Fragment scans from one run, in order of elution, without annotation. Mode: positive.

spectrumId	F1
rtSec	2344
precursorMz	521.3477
137.054/18
167.028/16
184.069/25
214.113/19
226.257/17
268.293/17
291.203/16
352.289/18
389.347/28
404.326/18
453.031/17
455.332/55
456.327/43
502.399/17
506.879/18
509.843/19
518.369/35
518.409/18
518.830/20
519.304/38
519.383/33
521.341/100
END

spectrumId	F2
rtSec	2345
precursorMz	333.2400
92.058/10
123.081/8
133.923/8
142.027/7
145.093/7
147.972/6
184.069/6
204.062/7
215.013/7
219.215/7
230.898/8
230.919/7
240.265/9
240.764/8
241.270/7
254.087/6
273.132/7
276.200/7
292.932/6
329.013/7
331.224/60
333.237/100
END

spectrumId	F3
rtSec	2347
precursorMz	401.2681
117.072/25
137.048/33
173.130/22
174.091/26
206.158/23
216.120/24
228.148/34
230.907/24
231.143/25
257.190/25
265.201/26
305.140/26
347.168/23
355.169/26
364.257/23
373.204/23
377.209/27
380.297/23
398.315/25
399.249/24
399.302/42
401.263/100
END

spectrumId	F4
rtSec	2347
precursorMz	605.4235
118.124/8
149.133/8
165.091/13
166.069/8
179.176/7
184.072/8
279.172/9
287.246/7
322.100/8
461.326/8
479.756/8
550.613/7
561.383/7
574.181/7
577.893/7
602.378/7
603.392/11
603.406/14
603.429/12
603.491/8
603.921/7
605.420/100
END

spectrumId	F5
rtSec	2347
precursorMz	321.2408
75.045/21
129.107/15
177.214/10
180.857/9
183.016/20
217.144/22
221.150/22
232.281/15
252.075/21
255.156/13
275.150/18
302.242/13
303.176/12
306.237/21
319.169/17
319.228/71
319.265/25
321.243/100
END

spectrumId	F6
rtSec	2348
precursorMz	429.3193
94.067/15
151.082/15
172.064/13
173.122/16
187.146/13
226.953/15
230.050/14
269.225/18
272.166/13
275.186/17
289.211/18
312.292/17
317.133/12
341.019/13
361.284/13
412.334/13
413.381/12
414.267/14
414.380/14
427.312/23
427.381/14
429.317/100
END

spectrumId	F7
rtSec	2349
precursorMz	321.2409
73.955/18
99.037/7
136.069/20
174.120/20
225.047/17
249.254/20
277.185/12
319.182/15
319.230/31
319.262/14
319.307/17
319.313/15
321.236/100
END

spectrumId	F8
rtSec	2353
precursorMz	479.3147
78.072/13
83.961/13
151.079/12
156.079/13
158.123/12
171.126/12
216.146/12
256.094/12
281.119/14
319.688/14
321.208/12
324.191/12
340.289/13
347.189/15
379.200/13
396.243/12
439.320/15
460.835/16
476.139/12
477.267/18
477.323/49
479.315/100
END

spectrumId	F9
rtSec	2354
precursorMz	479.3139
165.091/10
178.052/13
199.102/10
213.154/9
224.201/10
227.203/10
275.229/10
278.286/9
307.265/9
308.280/9
308.308/10
341.307/11
367.174/11
371.304/11
389.299/9
423.305/10
439.327/12
442.379/9
477.321/17
477.387/13
477.417/9
479.309/100
END

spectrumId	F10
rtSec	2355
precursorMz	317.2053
55.020/67
125.130/68
168.980/54
188.111/70
190.211/35
220.805/54
253.185/38
280.832/39
281.246/86
282.297/64
295.047/74
300.268/20
301.216/17
311.269/36
315.179/52
315.229/100
END

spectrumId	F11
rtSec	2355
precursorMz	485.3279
176.996/24
187.038/21
188.040/17
195.008/18
201.170/20
230.147/20
254.154/17
321.281/30
347.196/27
353.275/20
384.309/20
410.834/24
429.431/21
445.272/64
446.260/29
469.305/21
469.335/21
470.874/18
483.333/66
483.401/27
483.496/24
485.329/100
END

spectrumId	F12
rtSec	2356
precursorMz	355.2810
102.042/7
130.087/10
152.110/7
163.105/8
174.005/7
189.149/9
195.124/7
220.067/8
250.090/8
256.257/7
259.011/7
263.123/8
273.313/7
296.291/9
297.175/9
313.288/10
319.216/9
331.304/8
332.301/11
340.308/9
353.275/8
355.284/100
END

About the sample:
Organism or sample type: Mus musculus
Instrument: maXis
Material: feces
Study: Autism MIA mouse model 20140808
Tags: proteomics
Repository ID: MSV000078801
